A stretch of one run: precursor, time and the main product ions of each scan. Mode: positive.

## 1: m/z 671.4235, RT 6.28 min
123.0420 / 8%, 137.0597 / 3%, 138.0615 / 4%, 151.0735 / 5%, 177.0893 / 2%, 181.0856 / 4%, 193.0831 / 3%, 195.0986 / 5%, 197.0784 / 3%, 209.0764 / 3%, 211.0938 / 5%, 223.0950 / 4%, 237.1117 / 8%, 251.1275 / 2%, 253.1060 / 4%, 255.1171 / 4%, 266.1515 / 2%, 267.1223 / 3%, 279.1595 / 3%, 295.1506 / 3%, 307.1503 / 3%, 311.1474 / 5%, 313.1598 / 3%, 327.1411 / 2%, 329.1609 / 4%, 353.1603 / 2%, 360.2150 / 63%, 361.2168 / 14%, 362.2205 / 2%, 367.1721 / 3%, 399.2024 / 2%, 407.2401 / 58%, 408.2446 / 13%, 409.2436 / 3%, 615.3647 / 3%, 671.4249 / 100%

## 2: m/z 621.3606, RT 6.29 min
123.0409 / 1%, 179.0674 / 1%, 181.0800 / 1%, 191.0657 / 1%, 191.1046 / 1%, 197.0781 / 1%, 209.0787 / 1%, 235.1301 / 1%, 251.1277 / 1%, 253.1068 / 1%, 267.1192 / 1%, 279.1245 / 1%, 291.1586 / 1%, 295.1540 / 1%, 307.1524 / 1%, 323.1404 / 1%, 335.1877 / 1%, 335.2249 / 1%, 393.9673 / 1%, 413.9771 / 1%, 415.9741 / 1%, 475.9937 / 1%, 477.9928 / 2%, 519.2927 / 4%, 520.2922 / 1%, 521.3079 / 5%, 522.3129 / 2%, 540.0060 / 3%, 558.0137 / 1%, 565.2986 / 2%, 566.3013 / 1%, 618.3603 / 1%, 619.3705 / 1%, 619.4391 / 2%, 619.4847 / 1%, 621.3613 / 100%

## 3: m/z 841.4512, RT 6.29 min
123.0411 / 4%, 163.0395 / 13%, 187.1483 / 5%, 189.1638 / 10%, 191.1802 / 6%, 341.1570 / 4%, 353.2109 / 15%, 354.2135 / 5%, 367.1918 / 11%, 369.2059 / 22%, 370.2126 / 5%, 383.2220 / 22%, 384.2253 / 7%, 385.1976 / 6%, 411.2172 / 5%, 413.2327 / 100%, 414.2367 / 30%, 415.2371 / 4%, 513.2222 / 4%, 521.3062 / 6%, 523.3246 / 9%, 524.3320 / 3%, 821.4285 / 4%, 837.4227 / 5%, 838.4189 / 18%, 839.4320 / 10%

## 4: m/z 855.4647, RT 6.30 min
123.0411 / 13%, 137.0577 / 9%, 163.0386 / 13%, 179.0338 / 10%, 181.0522 / 13%, 181.0831 / 11%, 189.1625 / 21%, 191.1806 / 9%, 209.0797 / 9%, 351.1827 / 12%, 353.2133 / 19%, 355.1739 / 9%, 367.1833 / 13%, 369.2078 / 64%, 370.2100 / 11%, 371.2221 / 24%, 383.2174 / 22%, 385.2042 / 9%, 413.2327 / 25%, 414.2334 / 9%, 443.2451 / 100%, 444.2517 / 33%, 471.2360 / 14%, 499.3056 / 9%, 521.3000 / 9%, 523.3245 / 46%, 524.3231 / 12%, 604.3838 / 65%, 605.3851 / 20%, 606.3949 / 9%, 821.4240 / 24%, 822.4352 / 13%, 823.4418 / 31%, 824.4412 / 16%, 852.4349 / 44%, 853.4491 / 100%

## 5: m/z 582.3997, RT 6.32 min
123.0423 / 9%, 136.0752 / 10%, 137.0561 / 5%, 169.0503 / 18%, 179.0336 / 16%, 202.1214 / 17%, 203.1086 / 10%, 204.1387 / 29%, 205.1375 / 5%, 209.0798 / 6%, 220.1335 / 9%, 230.1178 / 86%, 231.1226 / 9%, 232.1332 / 100%, 233.1358 / 10%, 246.1137 / 4%, 248.1286 / 24%, 249.1272 / 6%, 258.1124 / 19%, 260.0913 / 6%, 260.1272 / 11%, 276.1233 / 87%, 277.1282 / 10%, 278.1367 / 11%, 294.1329 / 29%, 295.1380 / 6%, 302.1028 / 35%, 303.1060 / 6%, 304.1180 / 36%, 304.1901 / 4%, 305.1220 / 7%, 322.1281 / 47%, 323.1354 / 9%, 332.1835 / 8%, 376.1755 / 4%, 378.1901 / 8%

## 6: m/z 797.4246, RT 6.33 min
109.1014 / 5%, 121.1007 / 8%, 135.1165 / 5%, 163.0383 / 12%, 165.0540 / 4%, 179.0335 / 11%, 181.0492 / 10%, 184.0737 / 4%, 189.1643 / 16%, 190.1702 / 10%, 191.1791 / 10%, 207.0659 / 7%, 221.0818 / 5%, 273.1133 / 7%, 351.1974 / 8%, 353.2115 / 19%, 354.2140 / 3%, 369.2057 / 100%, 370.2090 / 27%, 371.2214 / 32%, 372.2257 / 6%, 411.2194 / 4%, 429.2271 / 5%, 763.4233 / 6%, 764.4229 / 4%, 795.4121 / 3%

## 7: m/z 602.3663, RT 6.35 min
123.0417 / 5%, 123.0777 / 1%, 137.0554 / 2%, 181.0821 / 2%, 195.0572 / 1%, 195.0999 / 3%, 197.0782 / 2%, 209.0772 / 4%, 221.1166 / 1%, 223.0942 / 2%, 233.0413 / 2%, 237.1104 / 3%, 251.1033 / 2%, 255.1143 / 1%, 279.1039 / 1%, 279.1558 / 2%, 281.1360 / 1%, 295.1489 / 1%, 297.1226 / 1%, 307.1007 / 1%, 309.1695 / 1%, 313.1653 / 2%, 325.1703 / 1%, 327.1435 / 1%, 329.1593 / 2%, 341.1599 / 2%, 353.1728 / 3%, 407.2393 / 1%, 490.2430 / 1%, 502.3149 / 1%, 546.3058 / 11%, 547.3085 / 6%, 548.3218 / 4%, 549.3103 / 1%, 599.4235 / 1%, 602.3654 / 100%

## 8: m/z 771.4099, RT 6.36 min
95.0854 / 12%, 109.1006 / 11%, 121.0995 / 13%, 123.0404 / 14%, 137.0561 / 21%, 163.0389 / 13%, 179.0334 / 25%, 181.0829 / 15%, 189.1634 / 36%, 190.1689 / 14%, 191.1788 / 13%, 193.0828 / 12%, 207.0636 / 22%, 209.0804 / 18%, 221.1190 / 12%, 223.0934 / 14%, 237.1115 / 13%, 253.1040 / 17%, 273.1124 / 19%, 295.1523 / 11%, 299.0928 / 35%, 323.1453 / 11%, 351.1941 / 26%, 353.2094 / 27%, 369.2074 / 100%, 370.2060 / 19%, 371.2173 / 20%, 381.1916 / 14%, 383.2199 / 17%, 385.1884 / 16%, 387.2169 / 79%, 388.2199 / 16%, 399.2015 / 11%, 401.2318 / 33%, 413.1782 / 14%, 564.2699 / 12%

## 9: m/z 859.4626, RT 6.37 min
121.1013 / 4%, 163.0389 / 15%, 181.0499 / 31%, 189.1643 / 8%, 191.1797 / 9%, 351.1970 / 5%, 353.2120 / 43%, 354.2155 / 11%, 369.2070 / 57%, 370.2107 / 16%, 371.2216 / 17%, 372.2252 / 4%, 413.2334 / 100%, 414.2368 / 27%, 415.2393 / 4%

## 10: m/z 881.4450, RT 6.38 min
413.2332 / 3%, 759.3869 / 2%, 761.4009 / 2%, 819.4088 / 6%, 820.4102 / 3%, 821.4228 / 10%, 822.4243 / 4%, 879.4283 / 60%, 881.4438 / 100%

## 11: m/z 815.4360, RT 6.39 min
121.1008 / 5%, 135.1169 / 4%, 163.0388 / 6%, 163.1482 / 3%, 179.0342 / 9%, 179.0704 / 5%, 181.0495 / 8%, 189.1636 / 11%, 190.1704 / 5%, 191.1793 / 8%, 207.0652 / 8%, 221.0817 / 3%, 273.1127 / 6%, 351.1964 / 6%, 353.2115 / 11%, 369.2069 / 100%, 370.2102 / 25%, 371.2186 / 6%, 387.2172 / 18%, 388.2211 / 4%, 413.2328 / 20%, 414.2368 / 5%, 429.2284 / 14%, 430.2303 / 4%

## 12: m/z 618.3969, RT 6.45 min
105.0333 / 14%, 123.0411 / 39%, 137.0580 / 24%, 139.0711 / 10%, 165.0525 / 10%, 183.0629 / 10%, 195.0986 / 15%, 197.0792 / 22%, 209.0766 / 19%, 223.0915 / 13%, 237.1085 / 13%, 251.1221 / 12%, 253.1391 / 11%, 255.1212 / 20%, 295.1511 / 11%, 311.1478 / 13%, 311.1843 / 10%, 313.1634 / 12%, 321.1342 / 9%, 327.1807 / 10%, 329.1566 / 46%, 341.1618 / 20%, 369.1669 / 10%, 415.1899 / 11%, 445.3669 / 9%, 477.9819 / 9%, 540.0043 / 43%, 558.0179 / 14%, 559.4294 / 14%, 560.3156 / 15%, 562.3407 / 12%, 615.4289 / 10%, 615.4673 / 12%, 616.3843 / 88%, 616.4623 / 13%, 618.3950 / 100%

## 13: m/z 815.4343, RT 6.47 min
163.0386 / 8%, 187.1469 / 4%, 189.1634 / 6%, 351.1960 / 7%, 369.2061 / 41%, 370.2104 / 10%, 371.2173 / 3%, 387.2173 / 3%, 429.2273 / 100%, 430.2309 / 27%, 431.2353 / 5%, 547.1161 / 5%

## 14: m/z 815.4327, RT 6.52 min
121.1011 / 6%, 123.0413 / 4%, 135.1152 / 7%, 179.0347 / 12%, 179.0691 / 7%, 181.0815 / 5%, 189.1641 / 21%, 190.1697 / 6%, 191.1801 / 10%, 207.0638 / 7%, 237.1098 / 4%, 273.1125 / 7%, 351.2014 / 7%, 369.2055 / 100%, 370.2083 / 25%, 371.2184 / 13%, 387.2161 / 16%, 411.2142 / 7%, 429.2278 / 10%, 491.0508 / 14%, 492.0545 / 4%, 493.0604 / 6%, 509.0631 / 17%, 510.0676 / 5%, 511.0678 / 6%, 547.1158 / 33%, 548.1178 / 11%, 549.1120 / 10%, 565.1265 / 17%, 566.1285 / 5%, 567.1200 / 6%, 699.2355 / 5%, 780.4117 / 4%, 811.4418 / 24%, 812.4415 / 74%, 813.4445 / 25%

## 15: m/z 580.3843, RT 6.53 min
123.0409 / 2%, 184.0950 / 2%, 186.0927 / 2%, 200.1071 / 5%, 202.1228 / 6%, 208.1336 / 3%, 209.0807 / 3%, 228.1019 / 5%, 246.1151 / 4%, 260.1679 / 2%, 274.1063 / 4%, 276.1968 / 4%, 302.1759 / 27%, 303.1792 / 4%, 304.1888 / 4%, 306.1723 / 4%, 330.1706 / 14%, 331.1758 / 3%, 348.1812 / 13%, 349.1853 / 4%, 362.2328 / 14%, 363.2309 / 2%, 376.2496 / 7%, 378.2653 / 4%, 404.2435 / 25%, 405.2473 / 8%, 422.2521 / 6%, 432.2411 / 2%, 450.2510 / 2%, 478.3163 / 23%, 479.3217 / 6%, 480.3230 / 3%, 506.3107 / 4%, 524.3226 / 8%, 525.3254 / 2%, 580.3854 / 100%

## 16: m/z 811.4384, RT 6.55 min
121.1001 / 5%, 123.0429 / 2%, 135.1162 / 4%, 137.0587 / 3%, 163.0386 / 2%, 179.0336 / 4%, 179.0705 / 2%, 184.0732 / 6%, 189.1645 / 5%, 190.1723 / 3%, 191.1807 / 2%, 207.0637 / 3%, 209.0809 / 2%, 211.0924 / 2%, 221.0804 / 2%, 255.1206 / 2%, 267.1185 / 2%, 273.1141 / 4%, 351.1903 / 2%, 369.2068 / 52%, 370.2102 / 10%, 371.2170 / 3%, 383.2240 / 3%, 384.2255 / 2%, 385.2035 / 2%, 387.2180 / 2%, 401.2351 / 2%, 411.2162 / 4%, 413.2303 / 2%, 423.2156 / 4%, 429.2244 / 4%, 441.2173 / 3%, 547.1144 / 2%, 779.4109 / 2%, 809.4224 / 11%, 811.4393 / 100%

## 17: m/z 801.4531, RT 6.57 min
121.0988 / 6%, 123.0415 / 5%, 135.1158 / 6%, 137.0565 / 10%, 163.0380 / 7%, 165.0546 / 10%, 179.0320 / 4%, 179.0668 / 4%, 181.0480 / 15%, 181.0835 / 5%, 184.0726 / 11%, 189.1639 / 9%, 191.1780 / 6%, 197.0783 / 6%, 211.0977 / 4%, 237.1098 / 9%, 255.1211 / 5%, 279.1582 / 7%, 351.1897 / 5%, 353.2122 / 21%, 354.2152 / 6%, 369.2062 / 42%, 370.2110 / 15%, 371.2231 / 15%, 372.2280 / 5%, 383.2174 / 7%, 385.1870 / 5%, 407.2376 / 5%, 413.2337 / 36%, 414.2372 / 10%, 663.4070 / 9%, 664.4084 / 6%, 743.4526 / 6%, 781.4285 / 4%, 799.4215 / 7%, 799.5079 / 100%

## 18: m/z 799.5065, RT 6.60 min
123.0408 / 4%, 137.0576 / 2%, 151.0726 / 5%, 165.0537 / 2%, 173.0965 / 2%, 175.1133 / 2%, 179.0315 / 2%, 184.0722 / 2%, 189.1624 / 4%, 191.1774 / 3%, 197.0783 / 2%, 207.0653 / 2%, 209.0789 / 2%, 219.1245 / 3%, 266.1502 / 2%, 273.1114 / 2%, 279.1565 / 10%, 280.1616 / 2%, 353.2119 / 2%, 360.2115 / 3%, 369.2060 / 18%, 370.2112 / 7%, 371.2197 / 3%, 377.3214 / 5%, 378.3234 / 2%, 383.2224 / 4%, 407.2405 / 32%, 408.2443 / 6%, 413.2346 / 3%, 488.2983 / 24%, 489.3012 / 7%, 663.4070 / 17%, 664.4103 / 6%, 665.4149 / 2%, 796.5186 / 2%, 799.5074 / 100%

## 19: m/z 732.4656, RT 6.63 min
602.3329 / 1%, 676.4026 / 5%, 677.4039 / 2%, 730.4497 / 8%, 732.4659 / 100%

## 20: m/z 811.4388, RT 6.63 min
123.0432 / 1%, 184.0726 / 1%, 369.2078 / 1%, 371.2208 / 1%, 383.2221 / 1%, 401.2331 / 1%, 411.2139 / 3%, 412.2164 / 1%, 423.2136 / 1%, 424.2174 / 1%, 809.4209 / 1%, 809.5007 / 1%, 811.4388 / 100%

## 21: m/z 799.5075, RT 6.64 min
121.1009 / 7%, 123.0414 / 12%, 137.0566 / 11%, 163.0391 / 16%, 179.0361 / 8%, 179.0678 / 7%, 181.0850 / 6%, 189.1629 / 19%, 191.1818 / 6%, 193.0832 / 7%, 195.0991 / 8%, 209.0791 / 6%, 237.1115 / 6%, 295.1488 / 6%, 351.1932 / 6%, 353.2057 / 15%, 367.1925 / 7%, 369.2058 / 45%, 370.2084 / 13%, 371.2206 / 17%, 383.2217 / 15%, 384.2250 / 9%, 385.1939 / 8%, 407.2418 / 39%, 408.2455 / 9%, 413.2320 / 86%, 414.2381 / 23%, 425.2152 / 6%, 429.2233 / 6%, 441.2099 / 6%, 488.2960 / 29%, 489.2992 / 12%, 577.3507 / 6%, 663.4099 / 13%, 797.4160 / 6%, 799.5079 / 100%

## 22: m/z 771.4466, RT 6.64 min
123.0414 / 8%, 137.0566 / 6%, 163.0382 / 17%, 165.0551 / 5%, 179.0301 / 6%, 189.1618 / 11%, 191.1805 / 10%, 193.0495 / 8%, 195.0994 / 6%, 197.0801 / 6%, 209.0776 / 6%, 255.1216 / 6%, 284.1244 / 6%, 295.1519 / 6%, 302.1385 / 9%, 330.1318 / 15%, 348.1419 / 11%, 353.2119 / 100%, 354.2140 / 25%, 355.2185 / 6%, 358.1314 / 5%, 367.1921 / 8%, 369.2026 / 20%, 371.2215 / 71%, 372.2236 / 17%, 376.1382 / 19%, 383.2221 / 33%, 384.2291 / 12%, 386.1976 / 8%, 387.2066 / 5%, 394.1535 / 7%, 401.2317 / 90%, 402.2368 / 24%, 403.2406 / 6%, 450.2115 / 6%, 739.4182 / 5%

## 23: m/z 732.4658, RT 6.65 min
602.3288 / 1%, 620.3414 / 1%, 674.3882 / 1%, 676.4023 / 6%, 677.4050 / 2%, 678.4053 / 1%, 730.4498 / 16%, 732.4656 / 100%

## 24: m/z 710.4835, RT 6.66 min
123.0415 / 12%, 179.0328 / 10%, 256.1334 / 18%, 260.1297 / 11%, 274.1443 / 12%, 284.1283 / 89%, 285.1295 / 13%, 286.1436 / 40%, 302.1398 / 75%, 303.1428 / 14%, 304.1525 / 21%, 312.1239 / 23%, 313.1234 / 10%, 314.1382 / 17%, 320.1508 / 11%, 330.1341 / 100%, 331.1364 / 26%, 332.1485 / 22%, 348.1444 / 74%, 349.1476 / 17%, 358.1287 / 36%, 358.2031 / 23%, 366.1551 / 13%, 374.1234 / 27%, 376.1402 / 90%, 377.1427 / 28%, 386.1972 / 54%, 387.2012 / 12%, 394.1528 / 34%, 404.2081 / 25%, 405.2102 / 10%, 430.1880 / 12%, 450.2140 / 15%, 460.2682 / 13%, 506.2704 / 12%, 708.4519 / 11%

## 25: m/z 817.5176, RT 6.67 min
123.0412 / 2%, 137.0572 / 3%, 151.0746 / 1%, 181.0836 / 3%, 195.0993 / 1%, 209.0782 / 1%, 223.0939 / 3%, 237.1116 / 3%, 239.0890 / 1%, 253.1071 / 1%, 255.1187 / 1%, 265.1041 / 1%, 267.1245 / 1%, 279.1618 / 1%, 306.2788 / 14%, 307.2818 / 5%, 311.1464 / 2%, 325.1620 / 2%, 329.1581 / 2%, 351.1803 / 1%, 367.2017 / 1%, 369.2041 / 2%, 370.2070 / 1%, 371.2232 / 2%, 383.1607 / 1%, 385.1884 / 2%, 391.1898 / 1%, 397.1836 / 2%, 413.2338 / 1%, 443.2274 / 1%, 473.2320 / 1%, 645.4041 / 1%, 761.4565 / 3%, 762.4576 / 2%, 814.5253 / 2%, 817.5193 / 100%

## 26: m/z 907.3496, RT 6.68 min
123.0434 / 7%, 125.0222 / 4%, 137.0566 / 8%, 165.0913 / 3%, 181.0849 / 7%, 195.0976 / 5%, 197.0798 / 5%, 209.0771 / 9%, 209.1131 / 5%, 211.0920 / 4%, 223.0970 / 4%, 237.1059 / 7%, 255.1196 / 6%, 267.1218 / 5%, 295.1510 / 4%, 297.1362 / 5%, 341.1577 / 5%, 351.1852 / 4%, 369.1910 / 5%, 385.1868 / 6%, 407.2397 / 14%, 425.2160 / 4%, 441.2136 / 4%, 459.2256 / 5%, 471.2192 / 7%, 473.2401 / 4%, 488.2961 / 4%, 489.2936 / 4%, 649.3777 / 4%, 651.4090 / 62%, 652.4125 / 14%, 653.4150 / 4%, 904.5450 / 4%, 905.4634 / 4%, 905.5139 / 6%, 907.3521 / 100%

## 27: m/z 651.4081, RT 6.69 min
123.0421 / 2%, 279.1566 / 3%, 519.2596 / 1%, 521.2786 / 1%, 593.3278 / 4%, 594.3339 / 1%, 595.3442 / 6%, 596.3472 / 3%, 649.3920 / 35%, 651.4079 / 100%

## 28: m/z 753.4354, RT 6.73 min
109.1006 / 4%, 123.0415 / 5%, 163.0388 / 18%, 179.0342 / 4%, 179.0682 / 3%, 181.0486 / 8%, 189.1644 / 6%, 191.1786 / 6%, 193.0496 / 5%, 197.0791 / 3%, 209.0782 / 5%, 229.0852 / 3%, 231.1012 / 4%, 233.0768 / 3%, 235.0981 / 4%, 237.1078 / 4%, 243.1021 / 3%, 247.0942 / 3%, 269.1197 / 4%, 283.1327 / 10%, 295.1336 / 6%, 351.1952 / 30%, 352.1986 / 7%, 353.2119 / 19%, 369.2071 / 13%, 371.2216 / 65%, 372.2264 / 7%, 383.2223 / 100%, 384.2256 / 22%, 385.2292 / 4%, 387.2166 / 3%, 401.2321 / 7%, 513.2265 / 5%, 721.4079 / 14%, 722.4178 / 7%

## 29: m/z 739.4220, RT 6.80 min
123.0402 / 22%, 137.0553 / 28%, 163.0389 / 59%, 179.0998 / 17%, 181.0493 / 94%, 181.0837 / 27%, 189.1651 / 41%, 191.1764 / 23%, 197.0804 / 25%, 207.0668 / 15%, 209.0793 / 27%, 237.1083 / 15%, 251.1248 / 21%, 253.1072 / 17%, 255.1201 / 16%, 283.1149 / 15%, 295.1571 / 18%, 353.2121 / 76%, 354.2152 / 22%, 366.2077 / 18%, 367.1763 / 23%, 367.2035 / 21%, 369.2050 / 100%, 370.2133 / 25%, 371.2244 / 39%, 379.1728 / 17%, 381.1908 / 28%, 383.1684 / 16%, 385.2014 / 45%, 387.2203 / 23%, 513.2335 / 17%, 721.4019 / 24%, 722.4218 / 19%, 737.4078 / 38%, 737.4806 / 26%, 739.4160 / 26%

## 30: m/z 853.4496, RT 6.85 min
123.0424 / 1%, 137.0577 / 1%, 181.0834 / 1%, 193.0838 / 1%, 195.0986 / 1%, 197.0784 / 1%, 211.0961 / 1%, 221.0777 / 1%, 223.0949 / 1%, 237.1118 / 1%, 239.0899 / 1%, 255.1210 / 1%, 263.1228 / 1%, 325.1620 / 1%, 327.1397 / 1%, 329.1593 / 1%, 353.1587 / 1%, 369.2006 / 1%, 381.1883 / 1%, 387.2042 / 1%, 393.2048 / 1%, 397.1877 / 1%, 401.2329 / 1%, 402.2369 / 1%, 413.2272 / 1%, 423.2133 / 4%, 424.2177 / 1%, 437.2143 / 1%, 453.2241 / 4%, 454.2387 / 1%, 455.2314 / 1%, 513.2252 / 1%, 793.4214 / 3%, 794.4306 / 3%, 821.4238 / 1%, 853.4487 / 100%

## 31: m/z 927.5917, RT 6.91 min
91.0399 / 1%, 123.0421 / 3%, 137.0587 / 2%, 138.0644 / 1%, 151.0726 / 1%, 169.0859 / 1%, 176.0678 / 1%, 195.1008 / 1%, 209.0799 / 1%, 211.0963 / 2%, 219.1234 / 7%, 237.1102 / 2%, 253.1053 / 1%, 255.1201 / 1%, 266.1524 / 4%, 279.1590 / 5%, 280.1606 / 1%, 291.1502 / 1%, 311.1482 / 2%, 347.2071 / 2%, 360.2156 / 3%, 369.1928 / 1%, 407.2415 / 18%, 408.2443 / 2%, 409.2196 / 1%, 459.2202 / 1%, 473.2414 / 1%, 501.2283 / 1%, 535.3227 / 1%, 616.3808 / 19%, 617.3895 / 7%, 618.3834 / 1%, 663.4090 / 7%, 664.4125 / 2%, 925.6211 / 2%, 927.5930 / 100%

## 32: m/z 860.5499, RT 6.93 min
123.0421 / 1%, 804.4870 / 2%, 805.4911 / 1%, 858.5345 / 8%, 860.5497 / 100%

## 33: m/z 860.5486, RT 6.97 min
804.4866 / 3%, 805.4925 / 1%, 858.5338 / 15%, 860.5486 / 100%

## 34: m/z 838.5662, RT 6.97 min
123.0402 / 7%, 328.1555 / 10%, 338.1391 / 24%, 339.1446 / 9%, 356.1500 / 33%, 357.1528 / 10%, 374.1604 / 24%, 375.1600 / 6%, 384.1434 / 53%, 385.1473 / 14%, 402.1542 / 100%, 403.1579 / 25%, 412.2114 / 15%, 420.1667 / 28%, 421.1694 / 8%, 430.1516 / 23%, 430.2214 / 9%, 440.2053 / 13%, 441.2095 / 9%, 448.1600 / 40%, 449.1633 / 10%, 453.2235 / 7%, 456.2037 / 8%, 458.2184 / 38%, 459.2193 / 15%, 476.2276 / 11%, 477.2293 / 6%, 486.2854 / 8%, 504.2232 / 21%, 505.2265 / 8%, 514.2817 / 25%, 515.2822 / 8%, 532.2906 / 10%, 578.2968 / 9%, 588.3524 / 8%, 634.3565 / 9%

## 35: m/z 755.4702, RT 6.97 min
123.0411 / 6%, 137.0581 / 4%, 163.0397 / 6%, 165.0538 / 5%, 179.0674 / 3%, 181.0830 / 4%, 191.1794 / 4%, 195.0981 / 4%, 197.0763 / 4%, 209.0802 / 6%, 211.0946 / 4%, 223.0946 / 4%, 236.1505 / 4%, 237.1118 / 5%, 253.1040 / 3%, 267.1204 / 3%, 301.0743 / 5%, 311.1496 / 3%, 319.0839 / 6%, 329.1561 / 4%, 353.2136 / 12%, 354.2100 / 3%, 355.2242 / 3%, 357.1339 / 4%, 367.1942 / 5%, 369.1995 / 5%, 375.1460 / 5%, 383.2214 / 9%, 384.2253 / 5%, 431.2050 / 3%, 478.3541 / 4%, 496.3618 / 13%, 497.3613 / 5%, 721.4041 / 6%, 753.4464 / 13%, 755.4702 / 100%

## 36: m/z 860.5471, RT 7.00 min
802.4672 / 4%, 804.4840 / 3%, 858.5323 / 61%, 860.5472 / 100%

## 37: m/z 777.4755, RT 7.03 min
123.0417 / 2%, 137.0580 / 1%, 181.0835 / 1%, 195.1014 / 1%, 197.0789 / 1%, 209.0806 / 1%, 255.1196 / 1%, 279.1574 / 1%, 353.2101 / 1%, 369.2107 / 1%, 387.2021 / 1%, 399.1997 / 1%, 415.1967 / 1%, 665.3460 / 1%, 703.4025 / 1%, 721.4113 / 5%, 722.4156 / 2%, 723.4250 / 3%, 724.4249 / 1%, 774.5111 / 1%, 774.6099 / 1%, 777.4756 / 100%

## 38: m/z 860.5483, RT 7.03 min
123.0427 / 4%, 137.0562 / 2%, 138.0629 / 1%, 164.0807 / 1%, 179.0672 / 2%, 181.0823 / 2%, 193.0830 / 2%, 197.0742 / 2%, 209.0804 / 1%, 211.0950 / 3%, 221.1163 / 2%, 223.0941 / 1%, 235.1277 / 1%, 237.1090 / 2%, 251.1288 / 1%, 253.1057 / 3%, 255.1209 / 3%, 267.1190 / 2%, 269.1377 / 2%, 309.1319 / 1%, 311.1479 / 2%, 329.1533 / 2%, 369.2014 / 2%, 381.1902 / 1%, 427.2239 / 1%, 439.2407 / 1%, 441.2106 / 2%, 443.2256 / 1%, 455.2205 / 3%, 459.2205 / 2%, 499.2483 / 2%, 730.4116 / 1%, 779.4857 / 1%, 804.4838 / 3%, 858.5314 / 11%, 860.5491 / 100%

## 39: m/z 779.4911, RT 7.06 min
123.0420 / 2%, 137.0574 / 1%, 177.0891 / 1%, 181.0832 / 1%, 189.1630 / 1%, 193.0855 / 1%, 197.0785 / 1%, 209.0789 / 1%, 237.1149 / 1%, 253.1065 / 1%, 253.1409 / 1%, 255.1209 / 1%, 279.1187 / 1%, 279.1561 / 1%, 369.2034 / 2%, 381.1908 / 1%, 403.1903 / 1%, 415.1914 / 1%, 423.1964 / 1%, 443.2271 / 1%, 459.2194 / 1%, 513.2286 / 1%, 649.3541 / 1%, 721.4042 / 2%, 723.4306 / 4%, 724.4273 / 2%, 763.4220 / 1%, 764.4210 / 1%, 777.3950 / 1%, 777.4744 / 17%, 779.4904 / 100%

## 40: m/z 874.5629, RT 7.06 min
872.5486 / 84%, 874.5629 / 100%

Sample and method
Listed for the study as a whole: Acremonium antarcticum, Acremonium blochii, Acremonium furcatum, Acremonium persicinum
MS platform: impact HD
Study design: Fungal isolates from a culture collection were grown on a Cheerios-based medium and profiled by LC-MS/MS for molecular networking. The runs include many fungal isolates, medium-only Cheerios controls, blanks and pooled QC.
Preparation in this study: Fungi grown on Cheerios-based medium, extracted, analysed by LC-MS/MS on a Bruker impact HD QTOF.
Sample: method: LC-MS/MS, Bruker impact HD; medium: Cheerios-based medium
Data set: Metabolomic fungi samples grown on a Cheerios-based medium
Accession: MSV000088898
